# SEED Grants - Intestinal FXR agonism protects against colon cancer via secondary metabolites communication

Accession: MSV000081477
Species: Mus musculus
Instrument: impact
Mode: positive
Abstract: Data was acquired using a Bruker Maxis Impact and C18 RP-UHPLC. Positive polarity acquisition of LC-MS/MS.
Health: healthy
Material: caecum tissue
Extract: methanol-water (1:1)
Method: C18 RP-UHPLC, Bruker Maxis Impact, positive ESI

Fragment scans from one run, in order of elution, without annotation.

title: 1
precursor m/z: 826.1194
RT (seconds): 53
Ion m/z	I(rel)
146.062	4
188.071	35
205.097	11
540.004	5
622.030	100
623.031	18
//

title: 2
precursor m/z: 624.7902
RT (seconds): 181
Ion m/z	I(rel)
393.972	3
477.988	4
540.007	11
558.017	4
622.029	100
623.032	17
//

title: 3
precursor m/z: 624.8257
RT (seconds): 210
Ion m/z	I(rel)
475.994	3
477.989	5
540.006	14
558.017	4
622.029	100
623.031	20
//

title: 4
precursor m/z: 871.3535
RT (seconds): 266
Ion m/z	I(rel)
116.073	5
120.082	6
136.073	9
148.046	5
215.144	4
242.191	5
286.151	4
307.170	4
321.123	4
375.011	4
387.163	4
556.324	4
713.043	4
747.642	4
751.786	5
836.232	4
869.335	6
871.351	100
//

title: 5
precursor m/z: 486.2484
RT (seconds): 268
Ion m/z	I(rel)
96.045	5
110.060	4
121.094	5
131.083	5
136.036	5
145.102	5
161.131	7
171.114	7
191.147	6
196.112	32
197.118	100
198.121	10
299.195	6
324.171	5
365.112	6
371.256	8
386.155	5
459.176	5
//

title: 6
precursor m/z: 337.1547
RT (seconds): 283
Ion m/z	I(rel)
89.037	7
117.033	35
143.071	3
144.082	16
145.028	100
145.084	3
146.032	6
149.060	17
163.038	4
177.054	98
178.058	13
//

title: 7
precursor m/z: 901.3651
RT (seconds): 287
Ion m/z	I(rel)
120.088	3
136.076	6
201.088	4
212.105	3
230.114	4
238.128	3
240.151	4
355.259	4
401.169	3
431.272	3
489.320	4
532.158	3
611.228	3
728.283	3
833.110	3
842.656	4
874.566	3
901.363	100
//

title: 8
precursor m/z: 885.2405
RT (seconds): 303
Ion m/z	I(rel)
120.080	8
129.105	14
136.073	6
138.052	6
141.101	4
177.048	6
178.059	7
186.083	5
195.109	4
197.128	5
214.114	6
214.153	4
343.077	15
562.285	4
570.269	4
579.141	10
637.347	6
885.239	100
//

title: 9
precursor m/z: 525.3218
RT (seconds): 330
Ion m/z	I(rel)
140.066	34
168.136	6
198.094	7
202.109	6
237.108	6
388.084	8
413.219	6
429.205	8
429.246	7
445.201	7
447.226	8
449.255	12
463.326	13
465.256	7
485.284	7
495.258	7
523.296	7
525.315	100
//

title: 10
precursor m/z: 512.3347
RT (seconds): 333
Ion m/z	I(rel)
108.088	6
119.084	6
147.043	5
187.151	7
189.982	6
216.027	5
286.202	6
299.044	5
346.262	5
348.071	6
351.271	7
355.266	6
361.201	5
397.136	5
416.192	6
429.019	6
484.345	7
512.339	100
//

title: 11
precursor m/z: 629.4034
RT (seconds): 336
Ion m/z	I(rel)
140.068	12
141.065	6
145.021	5
169.142	7
184.081	7
319.206	5
345.087	5
345.200	5
375.761	7
469.237	6
489.186	5
495.990	5
501.103	7
543.047	6
549.349	6
565.228	6
626.054	5
629.399	100
//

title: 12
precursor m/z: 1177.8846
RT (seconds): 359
Ion m/z	I(rel)
339.266	4
357.279	100
358.282	27
359.285	3
375.289	13
376.293	4
785.586	6
786.600	4
//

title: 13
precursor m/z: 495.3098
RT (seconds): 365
Ion m/z	I(rel)
104.109	4
125.000	6
184.074	100
185.079	9
311.256	3
342.903	3
495.310	30
//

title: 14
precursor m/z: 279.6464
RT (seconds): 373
Ion m/z	I(rel)
86.094	40
104.105	34
125.000	93
136.930	27
149.011	12
154.940	14
162.951	20
166.062	21
172.951	17
181.027	12
184.073	100
190.963	41
192.958	13
198.968	16
216.978	58
217.078	11
221.072	11
240.098	46
//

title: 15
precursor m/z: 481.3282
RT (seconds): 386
Ion m/z	I(rel)
110.109	5
124.076	4
124.999	7
125.142	5
141.068	5
153.001	5
155.010	5
184.074	11
201.047	6
282.281	5
286.719	6
310.852	6
311.121	5
322.040	5
340.298	5
423.011	6
479.305	5
481.328	100
//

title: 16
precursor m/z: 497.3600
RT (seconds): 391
Ion m/z	I(rel)
104.107	10
124.999	5
184.073	100
185.076	7
313.273	5
478.329	4
//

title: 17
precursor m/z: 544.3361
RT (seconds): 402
Ion m/z	I(rel)
95.090	5
97.102	3
104.106	7
146.983	9
184.074	16
185.075	5
244.293	3
287.124	4
339.289	9
393.434	4
425.131	3
441.248	4
485.262	100
486.267	28
487.279	4
512.295	4
542.509	5
544.337	11
//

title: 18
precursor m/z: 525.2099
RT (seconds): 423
Ion m/z	I(rel)
125.001	9
135.116	8
155.011	11
173.019	12
184.074	60
226.943	20
228.942	20
230.934	10
244.950	8
246.954	12
264.965	10
283.957	8
339.287	9
341.304	100
342.305	15
451.212	12
522.340	6
523.334	7
//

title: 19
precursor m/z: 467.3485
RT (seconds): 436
Ion m/z	I(rel)
95.087	6
98.102	7
98.985	16
109.102	5
121.110	5
133.105	5
135.120	6
155.010	31
176.153	5
177.159	8
240.059	5
268.012	6
294.317	20
295.313	5
313.333	8
345.235	5
433.796	6
467.349	100
//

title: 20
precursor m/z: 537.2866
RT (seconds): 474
Ion m/z	I(rel)
325.805	3
422.259	4
435.246	3
436.258	5
437.270	9
438.276	5
449.234	3
449.268	3
450.248	3
464.258	3
465.274	2
509.290	51
510.296	17
511.300	5
519.043	3
521.262	6
523.258	5
537.285	100
//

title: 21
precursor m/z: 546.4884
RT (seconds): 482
Ion m/z	I(rel)
118.054	5
123.116	5
137.137	9
147.115	9
201.018	5
205.189	8
220.900	7
286.863	4
305.868	5
370.151	5
371.087	5
511.290	10
528.482	30
529.280	8
529.341	5
529.463	7
530.478	6
546.491	100
//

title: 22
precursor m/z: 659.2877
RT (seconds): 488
Ion m/z	I(rel)
135.046	5
135.123	6
176.056	5
207.922	6
214.081	6
221.031	6
225.053	5
234.084	5
321.896	5
340.908	5
375.229	6
380.896	6
381.769	5
416.752	6
425.705	6
450.908	6
556.563	6
659.286	100
//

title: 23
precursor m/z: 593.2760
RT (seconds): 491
Ion m/z	I(rel)
95.088	4
116.072	4
142.002	4
167.012	5
191.020	5
197.110	5
306.175	4
341.314	4
373.738	4
460.219	6
461.239	6
491.193	4
502.255	4
505.220	6
533.261	18
535.273	5
591.430	4
593.274	100
//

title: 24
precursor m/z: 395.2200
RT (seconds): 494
Ion m/z	I(rel)
116.970	16
142.998	16
145.015	27
148.963	27
156.979	21
161.013	21
167.036	16
170.995	59
173.010	30
174.992	80
176.986	29
177.005	37
181.050	20
185.012	18
189.005	100
191.003	39
199.027	24
203.021	36
//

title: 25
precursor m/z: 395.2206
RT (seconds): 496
Ion m/z	I(rel)
116.973	26
130.999	18
134.994	21
143.001	16
148.964	26
157.018	20
161.008	19
167.036	17
170.994	24
173.009	27
174.990	100
177.005	34
185.007	29
187.026	19
189.005	87
190.999	18
191.020	22
203.023	18
//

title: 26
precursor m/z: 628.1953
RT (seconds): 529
Ion m/z	I(rel)
167.055	14
223.065	67
224.066	20
225.045	26
281.051	15
285.011	42
286.008	20
299.062	64
300.065	16
303.021	14
341.020	11
355.070	100
356.071	59
357.065	17
359.024	38
371.099	19
373.091	13
429.083	15
//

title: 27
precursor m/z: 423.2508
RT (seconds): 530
Ion m/z	I(rel)
116.985	19
165.020	20
167.038	20
170.996	25
173.013	25
174.989	100
176.986	27
177.006	22
181.051	19
185.011	27
187.026	20
189.005	46
195.064	28
199.028	24
203.022	32
213.041	22
359.206	23
395.232	17
//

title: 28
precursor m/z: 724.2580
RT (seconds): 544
Ion m/z	I(rel)
458.395	4
549.207	4
629.174	5
667.199	3
683.236	100
684.236	42
685.229	49
686.233	14
//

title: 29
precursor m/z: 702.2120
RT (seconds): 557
Ion m/z	I(rel)
223.064	46
224.067	12
225.042	27
267.003	13
281.050	11
285.008	18
286.010	13
299.064	40
300.061	14
303.025	9
341.019	13
355.068	100
356.074	21
357.066	14
359.032	33
361.022	10
371.106	17
429.089	13
//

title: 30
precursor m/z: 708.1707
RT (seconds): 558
Ion m/z	I(rel)
121.099	7
184.136	7
184.891	9
184.945	10
187.961	8
227.073	10
228.035	7
300.090	9
301.059	21
313.242	8
345.015	11
357.073	8
358.072	13
361.019	11
362.029	15
364.024	8
502.737	8
708.170	100
//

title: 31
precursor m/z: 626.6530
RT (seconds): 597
Ion m/z	I(rel)
158.021	9
176.135	9
191.030	8
212.225	8
284.809	9
289.911	8
331.207	8
356.071	8
371.240	8
380.245	15
389.258	10
409.270	8
541.009	15
563.378	16
621.420	10
623.030	29
624.036	100
625.039	12
//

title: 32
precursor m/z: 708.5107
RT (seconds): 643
Ion m/z	I(rel)
184.890	4
389.249	6
439.200	21
495.265	64
496.268	23
541.028	4
551.330	100
552.328	28
553.321	5
607.391	75
608.397	22
609.419	4
663.455	41
664.457	26
665.459	6
706.136	16
706.484	59
706.818	44
//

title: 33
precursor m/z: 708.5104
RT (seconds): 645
Ion m/z	I(rel)
439.202	13
440.206	6
495.266	73
496.266	21
497.269	3
551.329	100
552.334	36
553.335	7
607.395	66
608.397	31
609.392	4
663.455	47
664.461	28
665.458	4
706.146	13
706.478	19
706.811	5
//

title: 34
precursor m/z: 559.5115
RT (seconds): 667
Ion m/z	I(rel)
132.004	86
133.981	83
140.061	71
176.070	78
184.981	74
204.056	84
226.950	78
275.942	68
310.018	92
316.188	87
377.118	100
397.207	71
417.136	84
459.104	68
471.368	79
497.008	69
554.205	76
//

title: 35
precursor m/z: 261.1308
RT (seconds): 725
Ion m/z	I(rel)
117.067	5
125.089	7
133.089	5
137.111	5
138.132	6
149.055	6
149.105	5
161.053	5
167.068	5
176.095	6
177.082	12
178.136	6
188.132	6
203.114	6
204.128	11
224.141	7
244.122	5
261.130	100
//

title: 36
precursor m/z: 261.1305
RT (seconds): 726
Ion m/z	I(rel)
96.079	5
105.070	8
107.049	10
121.971	6
133.082	6
134.021	7
134.099	7
138.110	6
141.059	6
149.065	5
161.089	10
179.153	5
186.087	6
201.114	5
202.105	5
213.092	6
221.130	6
261.132	100
//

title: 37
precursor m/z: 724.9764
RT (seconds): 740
Ion m/z	I(rel)
540.997	3
582.017	10
602.024	6
681.955	11
683.951	23
685.944	10
701.961	100
702.969	14
703.960	45
704.961	5
711.956	15
713.949	3
724.974	6
//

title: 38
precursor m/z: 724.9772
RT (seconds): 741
Ion m/z	I(rel)
582.019	11
602.029	5
637.946	3
663.930	4
681.952	10
683.956	24
684.954	4
685.947	9
701.961	100
702.962	12
703.957	46
704.964	5
711.960	16
712.967	3
713.968	4
724.970	5
//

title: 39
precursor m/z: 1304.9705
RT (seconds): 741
Ion m/z	I(rel)
683.951	15
685.949	7
701.961	100
702.964	12
703.959	32
704.970	4
711.956	10
713.954	7
1304.969	16
//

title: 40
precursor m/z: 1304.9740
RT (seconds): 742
Ion m/z	I(rel)
683.948	22
685.944	7
701.961	100
702.963	17
703.960	40
704.967	5
711.958	13
713.964	6
1304.975	28
//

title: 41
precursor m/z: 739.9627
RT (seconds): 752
Ion m/z	I(rel)
536.605	9
540.004	23
540.998	9
564.026	13
598.014	10
602.019	34
603.034	9
622.026	24
675.964	9
677.968	100
678.965	14
693.967	10
695.973	65
696.977	18
701.948	14
721.951	42
722.950	11
739.960	66
//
